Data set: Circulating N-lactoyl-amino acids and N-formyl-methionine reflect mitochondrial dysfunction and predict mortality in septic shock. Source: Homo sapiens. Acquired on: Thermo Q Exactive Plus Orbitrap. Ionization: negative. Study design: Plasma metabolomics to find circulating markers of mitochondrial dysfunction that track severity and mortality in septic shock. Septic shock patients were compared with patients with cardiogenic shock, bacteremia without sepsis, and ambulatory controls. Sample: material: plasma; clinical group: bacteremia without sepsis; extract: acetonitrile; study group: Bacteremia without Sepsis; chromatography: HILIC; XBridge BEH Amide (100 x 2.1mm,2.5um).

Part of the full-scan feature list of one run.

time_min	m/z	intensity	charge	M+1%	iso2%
5.19	145.062	3.6e5	-	-	-
5.19	368.049	3.3e5	-	-	-
5.19	152.056	2.9e5	-	-	-
5.19	282.085	2.5e5	-	-	-
5.19	101.021	2.2e5	-	-	-
5.19	88.040	2.0e5	-	-	-
5.19	91.004	1.7e5	-	-	-
5.19	204.052	1.6e5	-	-	-
5.19	99.028	1.4e5	-	-	-
5.19	134.036	1.2e5	-	-	-
5.19	413.207	1.2e5	-	-	-
5.19	311.099	1.2e5	-	-	-
5.19	318.114	1.1e5	-	-	-
5.19	230.086	8.5e4	-	-	-
5.19	225.027	7.9e4	-	-	-
5.19	159.030	7.7e4	-	-	-
5.19	226.083	7.3e4	-	-	-
5.19	243.049	6.8e4	-	-	-
5.19	127.051	5.5e4	-	-	-
5.21	412.705	5.1e5	-	-	-
5.21	409.695	5.1e5	-	-	-
5.21	282.120	4.1e5	-	-	-
5.21	559.209	3.5e5	-	-	-
5.21	288.140	3.4e5	-	-	-
5.21	407.096	3.4e5	-	-	-
5.21	137.034	3.0e5	-	-	-
5.21	267.079	2.8e5	-	-	-
5.21	401.076	2.5e5	-	-	-
5.21	262.123	1.4e5	-	-	-
5.21	215.068	1.2e5	-	-	-
5.21	109.041	1.2e5	-	-	-
5.21	86.025	1.1e5	-	-	-
5.21	162.041	1.0e5	-	-	-
5.21	90.010	7.6e4	-	-	-
5.23	315.094	5.0e5	-	-	-
5.23	259.077	4.9e5	-	-	-
5.23	553.189	4.2e5	1	21	-
5.23	256.991	4.1e5	-	-	-
5.23	130.051	2.0e5	-	-	-
5.23	159.066	1.6e5	-	-	-
5.23	552.192	1.6e5	-	-	-
5.23	278.973	1.4e5	-	-	-
5.23	413.116	1.4e5	-	-	-
5.23	238.030	1.0e5	-	-	-
5.23	558.211	1.0e5	-	-	-
5.23	381.150	1.0e5	-	-	-
5.23	171.103	5.1e4	-	-	-
5.25	342.120	2.9e5	-	-	-
5.25	319.067	2.4e5	-	-	-
5.25	348.140	2.3e5	-	-	-
5.25	193.072	2.2e5	-	-	-
5.25	125.018	2.1e5	-	-	-
5.25	547.169	2.0e5	-	-	-
5.25	371.126	1.9e5	-	-	-
5.25	125.036	1.8e5	-	-	-
5.25	328.984	1.4e5	-	-	-
5.25	199.007	1.1e5	-	-	-
5.25	118.051	1.1e5	-	-	-
5.25	312.130	8.2e4	-	-	-
5.25	141.011	7.1e4	-	-	-
5.25	106.041	6.8e4	-	-	-
5.25	318.150	5.8e4	-	-	-
5.25	222.070	4.9e4	-	-	-
5.25	115.015	4.9e4	-	-	-
5.27	132.067	3.1e5	-	-	-
5.27	275.054	9.3e4	-	-	-
5.27	283.030	8.4e4	-	-	-
5.27	112.040	5.5e4	-	-	-
5.27	126.031	4.0e4	-	-	-
5.29	124.015	5.4e5	-	-	-
5.29	145.014	3.6e5	-	-	-
5.29	158.082	2.9e5	-	-	-
5.29	464.208	2.9e5	-	-	-
5.29	160.089	2.1e5	-	-	-
5.29	458.188	1.6e5	-	-	-
5.29	310.999	1.0e5	-	-	-
5.29	156.001	7.1e4	-	-	-
5.29	251.004	7.0e4	-	-	-
5.29	224.056	5.7e4	-	-	-
5.29	147.040	4.4e4	-	-	-
5.29	135.971	3.9e4	-	-	-
5.31	329.100	6.4e5	-	-	-
5.31	189.003	5.9e5	-	-	-
5.31	353.105	5.8e5	-	-	-
5.31	96.021	5.6e5	-	-	-
5.31	183.029	4.6e5	-	-	-
5.31	379.014	4.3e5	-	-	-
5.31	400.995	3.4e5	-	-	-
5.31	322.083	3.0e5	-	-	-
5.31	372.042	2.9e5	-	-	-
5.31	285.002	2.9e5	-	-	-
5.31	278.981	2.7e5	-	-	-
5.31	331.028	2.4e5	-	-	-
5.31	117.929	2.4e5	-	-	-
5.31	200.987	2.2e5	-	-	-
5.31	328.104	2.1e5	-	-	-
5.31	245.043	2.0e5	-	-	-
5.31	91.030	2.0e5	-	-	-
5.31	224.980	1.9e5	-	-	-
5.31	187.098	1.8e5	-	-	-
5.31	194.906	1.7e5	-	-	-
5.31	114.934	1.5e5	-	-	-
5.31	160.025	1.2e5	-	-	-
5.31	87.020	1.0e5	-	-	-
5.31	171.139	5.9e4	-	-	-
5.31	136.991	3.4e4	-	-	-
5.33	144.030	6.0e5	-	-	-
5.33	353.009	4.6e5	-	-	-
5.33	264.035	1.4e5	-	-	-
5.33	172.958	7.9e4	-	-	-
5.33	211.028	7.5e4	-	-	-
5.33	435.013	7.4e4	-	-	-
5.33	193.035	7.3e4	-	-	-
5.33	415.184	6.8e4	-	-	-
5.33	199.170	5.5e4	-	-	-
5.33	135.045	4.9e4	-	-	-
5.33	286.980	4.1e4	-	-	-
5.33	125.900	3.4e4	-	-	-
5.35	321.114	4.1e5	-	-	-
5.35	159.077	3.5e5	-	-	-
5.35	259.077	2.8e5	-	-	-
5.35	116.973	2.2e5	-	-	-
5.35	135.025	2.0e5	-	-	-
5.35	320.997	1.4e5	-	-	-
5.35	122.036	4.0e4	-	-	-
5.35	138.020	3.6e4	-	-	-
5.37	335.129	5.7e5	-	-	-
5.37	88.041	4.2e5	-	-	-
5.37	157.062	3.7e5	-	-	-
5.37	253.057	3.4e5	-	-	-
5.37	160.062	2.5e5	-	-	-
5.37	236.971	3.9e4	-	-	-
5.39	236.861	3.0e5	-	-	-
5.39	141.067	1.5e5	-	-	-
5.39	84.009	1.3e5	-	-	-
5.41	116.960	2.6e5	-	-	-
5.41	95.986	5.9e4	-	-	-
5.41	94.005	4.1e4	-	-	-
5.43	200.033	3.6e5	-	-	-
5.43	277.033	2.8e5	-	-	-
5.43	283.053	2.4e5	-	-	-
5.43	172.001	2.0e5	-	-	-
5.43	435.031	1.9e5	-	-	-
5.43	217.012	1.8e5	-	-	-
5.43	156.961	1.8e5	-	-	-
5.43	441.052	1.5e5	-	-	-
5.43	127.051	8.4e4	-	-	-
5.43	375.010	5.0e4	-	-	-
5.43	548.823	4.5e4	-	-	-
5.45	187.001	4.0e5	-	-	-
5.45	190.011	3.6e5	-	-	-
5.45	191.056	2.8e5	-	-	-
5.45	532.925	2.1e5	-	-	-
5.45	240.953	1.6e5	-	-	-
5.45	214.049	1.0e5	-	-	-
5.45	534.924	6.9e4	-	-	-
5.47	238.994	5.2e5	-	-	-
5.47	434.948	4.6e5	1	21	30
5.47	436.906	2.6e5	-	-	-
5.47	412.908	1.5e5	-	-	-
5.47	630.903	1.2e5	-	-	-
5.47	71.877	1.1e5	-	-	-
5.47	296.919	1.0e5	-	-	-
5.47	314.931	1.0e5	-	-	-
5.47	840.754	7.7e4	-	-	-
5.47	533.882	7.0e4	-	-	-
5.49	784.788	6.6e5	1	21	60
5.49	356.940	6.1e5	-	-	-
5.49	454.919	5.3e5	-	-	-
5.49	604.866	5.2e5	1	20	39
5.49	296.901	5.1e5	-	-	-
5.49	338.929	4.3e5	-	-	-
5.49	433.907	4.2e5	-	-	-
5.49	354.925	4.2e5	-	-	-
5.49	132.947	3.7e5	-	-	-
5.49	648.854	3.6e5	-	-	-
5.49	882.765	3.2e5	-	-	-
5.49	842.830	3.1e5	-	-	-
5.49	143.970	2.3e5	-	-	-
5.49	650.852	2.1e5	-	-	-
5.49	884.765	2.1e5	-	-	-
5.49	531.884	1.7e5	-	-	-
5.49	650.877	1.7e5	-	-	-
5.49	844.828	1.6e5	-	-	-
5.49	258.964	1.5e5	-	-	-
5.49	510.885	1.3e5	-	-	-
5.49	134.944	1.3e5	-	-	-
5.49	340.928	1.2e5	-	-	-
5.49	534.884	1.1e5	-	-	-
5.49	435.905	1.1e5	-	-	-
5.49	742.777	1.1e5	-	-	-
5.49	903.730	9.9e4	-	-	-
5.49	113.001	9.5e4	-	-	-
5.49	356.923	9.4e4	-	-	-
5.49	199.038	9.3e4	-	-	-
5.49	88.238	9.0e4	-	-	-
5.49	230.043	7.9e4	-	-	-
5.49	980.741	7.4e4	-	-	-
5.49	438.905	6.4e4	-	-	-
5.49	130.931	4.9e4	-	-	-
5.51	97.977	5.3e5	-	-	-
5.51	237.953	3.5e5	-	-	-
5.51	552.896	3.4e5	-	-	-
5.51	141.020	1.2e5	-	-	-
5.51	391.897	1.1e5	-	-	-
5.51	748.851	7.9e4	-	-	-
5.52	156.967	3.6e5	-	-	-
5.52	339.961	3.5e5	-	-	-
5.52	244.994	3.1e5	-	-	-
5.52	169.002	2.2e5	-	-	-
5.52	776.890	2.1e5	-	-	-
5.52	260.065	1.8e5	-	-	-
5.52	690.809	1.5e5	-	-	-
5.52	157.022	1.3e5	-	-	-
5.52	582.914	1.2e5	-	-	-
5.52	119.045	1.2e5	-	-	-
5.52	122.960	1.0e5	-	-	-
5.52	715.839	9.8e4	-	-	-
5.52	584.933	8.1e4	-	-	-
5.52	489.873	7.7e4	-	-	-
5.52	592.832	5.9e4	-	-	-
5.52	632.861	5.9e4	-	-	-
5.54	514.995	5.9e5	-	-	-
5.54	319.041	5.7e5	-	-	-
5.54	678.913	5.5e5	1	18	54
5.54	577.926	5.2e5	-	-	-
5.54	191.007	4.9e5	-	-	-
5.54	289.003	4.6e5	-	-	-
5.54	277.134	4.5e5	-	-	-
5.54	612.973	4.4e5	-	-	-
5.54	511.985	4.1e5	-	-	-
5.54	93.055	4.0e5	-	-	-
5.54	92.048	3.9e5	-	-	-
5.54	271.114	3.6e5	-	-	-
5.54	175.012	3.5e5	-	-	-
5.54	316.031	3.3e5	-	-	-
5.54	538.925	3.2e5	-	-	-
5.54	718.848	3.0e5	-	-	-
5.54	170.033	2.8e5	-	-	-
5.54	481.948	2.8e5	-	-	-
5.54	147.017	2.8e5	-	-	-
5.54	326.940	2.8e5	-	-	-
5.54	484.938	2.5e5	-	-	-
5.54	437.938	2.4e5	-	-	-
5.54	170.044	2.2e5	-	-	-
5.54	424.917	2.1e5	-	-	-
5.54	190.025	1.9e5	-	-	-
5.54	609.963	1.9e5	-	-	-
5.54	442.946	1.9e5	-	-	-
5.54	522.894	1.8e5	-	-	-
5.54	620.871	1.6e5	-	-	-
5.54	268.104	1.5e5	-	-	-
5.54	171.006	1.5e5	-	-	-
5.54	367.966	1.5e5	-	-	-
5.54	579.925	1.4e5	-	-	-
5.54	219.038	1.3e5	-	-	-
5.54	386.961	1.3e5	-	-	-
5.54	285.993	1.3e5	-	-	-
5.54	816.825	1.2e5	-	-	-
5.54	486.955	9.6e4	-	-	-
5.54	546.824	8.9e4	-	-	-
5.54	481.929	8.3e4	-	-	-
5.54	146.025	8.1e4	-	-	-
5.54	141.955	7.8e4	-	-	-
5.54	298.899	5.6e4	-	-	-
5.54	787.791	4.8e4	-	-	-
5.54	115.051	4.4e4	-	-	-
5.56	263.095	4.0e5	-	-	-
5.56	326.016	3.4e5	-	-	-
5.56	521.971	2.4e5	-	-	-
5.56	293.919	1.5e5	-	-	-
5.56	222.048	8.1e4	-	-	-
5.56	258.946	6.0e4	-	-	-
5.58	423.994	4.6e5	-	-	-
5.58	157.007	2.2e5	-	-	-
5.58	168.018	1.9e5	-	-	-
5.58	168.078	1.6e5	-	-	-
5.58	265.995	1.2e5	-	-	-
5.58	155.925	1.0e5	-	-	-
5.60	256.947	4.4e5	-	-	-
5.60	394.878	4.3e5	-	-	-
5.60	160.968	3.0e5	-	-	-
5.60	158.069	2.6e5	-	-	-
5.60	155.923	2.6e5	-	-	-
5.60	156.928	1.4e5	-	-	-
5.60	393.884	1.4e5	-	-	-
5.60	248.000	1.2e5	-	-	-
5.60	644.800	1.1e5	-	-	-
5.60	156.860	1.0e5	-	-	-
5.60	102.064	7.0e4	-	-	-
5.60	590.812	6.4e4	-	-	-
5.60	95.014	4.6e4	-	-	-
5.62	221.031	2.4e5	-	-	-
5.62	238.093	1.7e5	-	-	-
5.62	157.017	1.7e5	-	-	-
5.62	244.114	1.6e5	-	-	-
5.62	85.030	1.6e5	-	-	-
5.62	150.023	1.5e5	-	-	-
5.62	267.091	1.4e5	-	-	-
5.62	394.859	1.3e5	-	-	-
5.62	197.093	1.1e5	-	-	-
5.62	144.067	1.1e5	-	-	-
5.62	117.056	7.0e4	-	-	-
5.62	222.062	6.7e4	-	-	-
5.62	123.012	4.2e4	-	-	-
5.64	101.025	6.9e5	-	-	-
5.64	72.009	4.1e5	-	-	-
5.64	314.005	2.5e5	-	-	-
5.64	265.075	2.0e5	-	-	-
5.64	411.982	1.8e5	-	-	-
5.64	425.130	1.6e5	-	-	-
5.64	215.015	1.5e5	-	-	-
5.64	254.891	1.2e5	-	-	-
5.64	97.966	1.0e5	-	-	-
5.64	120.017	8.0e4	-	-	-
5.64	106.059	6.1e4	-	-	-
5.64	77.016	6.1e4	-	-	-
5.64	125.036	3.0e4	-	-	-
5.64	130.931	2.9e4	-	-	-
5.66	327.153	5.6e5	-	-	-
5.66	318.096	4.1e5	-	-	-
5.66	212.160	3.2e5	-	-	-
5.66	350.870	2.6e5	-	-	-
5.66	203.104	2.4e5	-	-	-
5.66	256.086	2.0e5	-	-	-
5.66	296.883	1.7e5	-	-	-
5.66	394.955	1.5e5	-	-	-
5.66	296.978	1.4e5	-	-	-
5.66	199.012	1.4e5	-	-	-
5.66	248.973	1.2e5	-	-	-
5.66	154.062	1.2e5	-	-	-
5.66	155.012	9.5e4	-	-	-
5.66	136.033	9.3e4	-	-	-
5.66	492.837	9.2e4	-	-	-
5.66	177.041	8.8e4	-	-	-
5.66	234.976	6.3e4	-	-	-
5.66	628.769	5.1e4	-	-	-
5.66	726.747	4.8e4	-	-	-
5.66	110.036	3.9e4	-	-	-
5.68	116.960	6.1e5	-	-	-
5.68	252.893	4.8e5	-	-	-
5.68	73.030	4.6e5	-	-	-
5.68	160.949	3.6e5	-	-	-
5.68	197.033	3.5e5	-	-	-
5.68	253.984	2.7e5	-	-	-
5.68	196.926	2.3e5	-	-	-
5.68	95.986	2.0e5	-	-	-
5.68	193.035	1.3e5	-	-	-
5.68	448.847	1.1e5	-	-	-
5.68	92.026	1.1e5	-	-	-
5.68	72.970	1.1e5	-	-	-
5.68	106.041	7.6e4	-	-	-
5.68	352.868	6.8e4	-	-	-
5.68	293.176	4.7e4	-	-	-
5.70	105.019	3.5e5	-	-	-
5.70	91.030	2.4e5	-	-	-
5.70	72.993	2.3e5	-	-	-
5.70	117.019	2.2e5	-	-	-
5.70	103.004	1.1e5	-	-	-
5.70	283.264	6.8e4	-	-	-
5.74	524.996	6.6e5	-	-	-
5.74	364.060	6.5e5	-	-	-
5.74	508.965	5.7e5	-	-	-
5.74	170.044	5.4e5	-	-	-
5.74	426.961	5.1e5	-	-	-
5.74	500.978	4.7e5	-	-	-
5.74	582.980	4.7e5	-	-	-
5.76	70.339	3.5e5	-	-	-
5.76	648.046	3.3e5	-	-	-
5.76	198.027	3.2e5	-	-	-
5.76	255.057	2.5e5	-	-	-
5.78	566.043	6.8e5	-	-	-
5.78	650.054	6.4e5	-	-	-
5.78	730.050	3.4e5	-	-	-
5.78	113.993	3.1e5	-	-	-
5.78	623.982	2.6e5	-	-	-
5.78	222.907	2.5e5	-	-	-
5.78	305.199	2.5e5	-	-	-
5.78	223.130	2.3e5	-	-	-
5.78	828.990	2.2e5	-	-	-
5.78	304.965	2.0e5	-	-	-
5.78	850.525	1.9e5	-	-	-
5.80	813.016	4.9e5	-	-	-
5.80	727.019	4.8e5	-	-	-
5.80	836.977	4.1e5	-	-	-
5.80	918.980	3.2e5	-	-	-
5.80	118.970	3.0e5	-	-	-
5.80	140.009	2.2e5	-	-	-
5.80	354.017	1.2e5	-	-	-
5.81	534.017	4.9e5	-	-	-
5.81	768.021	4.7e5	-	-	-
5.81	76.257	4.4e5	-	-	-
5.81	79.451	4.0e5	-	-	-
5.81	664.984	3.8e5	-	-	-
5.81	645.016	3.1e5	-	-	-
5.81	705.986	3.1e5	-	-	-
5.81	619.020	2.6e5	-	-	-
5.81	710.482	2.6e5	-	-	-
5.81	263.020	2.1e5	-	-	-
5.81	171.028	1.9e5	-	-	-
